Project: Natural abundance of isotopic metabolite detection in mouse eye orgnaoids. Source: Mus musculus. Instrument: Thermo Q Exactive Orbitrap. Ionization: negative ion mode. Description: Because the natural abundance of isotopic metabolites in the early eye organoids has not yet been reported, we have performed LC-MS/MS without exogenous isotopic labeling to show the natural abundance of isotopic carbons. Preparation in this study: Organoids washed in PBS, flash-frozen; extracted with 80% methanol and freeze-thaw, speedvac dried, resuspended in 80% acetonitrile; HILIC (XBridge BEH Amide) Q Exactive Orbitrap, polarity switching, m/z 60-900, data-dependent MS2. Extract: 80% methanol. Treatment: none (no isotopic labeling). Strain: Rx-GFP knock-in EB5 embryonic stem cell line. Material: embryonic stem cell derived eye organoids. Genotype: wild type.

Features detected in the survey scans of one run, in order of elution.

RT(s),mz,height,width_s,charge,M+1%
861,179.0381,8.3e5,11,-,-
861,263.0969,4.3e5,13,-,-
861,246.9809,4.1e5,28,-,-
861,185.0763,3.3e5,19,-,-
861,123.0483,1.5e5,26,-,-
861,368.9769,9.5e4,21,-,-
861,125.0434,6.5e4,11,-,-
861,429.0713,3.8e4,11,-,-
862,120.0124,6.9e5,10,-,-
862,283.0284,4.8e5,150,-,-
862,89.0457,3.1e5,18,-,-
862,586.9346,2.8e5,15,-,-
862,196.9942,2.7e5,8,-,-
862,328.0585,2.5e5,33,-,-
862,365.0320,2.4e5,39,1,25
862,406.0863,1.5e5,38,-,-
862,346.0650,1.1e5,25,-,-
862,526.9248,1.1e5,10,-,-
862,166.0509,8.5e4,26,-,-
862,344.9581,6.8e4,25,-,-
862,296.9775,6.2e4,23,-,-
862,76.9701,6.0e4,10,-,-
862,90.0311,5.0e4,21,-,-
862,350.0405,4.3e4,10,-,-
862,87.0205,3.8e4,43,-,-
862,608.9156,3.5e4,7,-,-
864,74.0248,8.2e5,53,-,-
864,94.9813,5.8e5,20,-,-
864,281.9720,5.4e5,16,2,22
864,130.0508,1.6e5,42,-,-
864,504.9430,1.4e5,8,-,-
864,116.9284,9.4e4,12,-,-
866,128.0353,8.3e5,31,-,-
866,89.0219,4.2e5,10,-,-
866,252.9597,1.7e5,15,-,-
866,78.9593,1.6e5,63,-,-
866,282.9703,8.1e4,11,-,-
866,293.4856,7.0e4,20,-,-
866,280.1600,4.8e4,41,-,-
866,690.9237,3.5e4,10,-,-
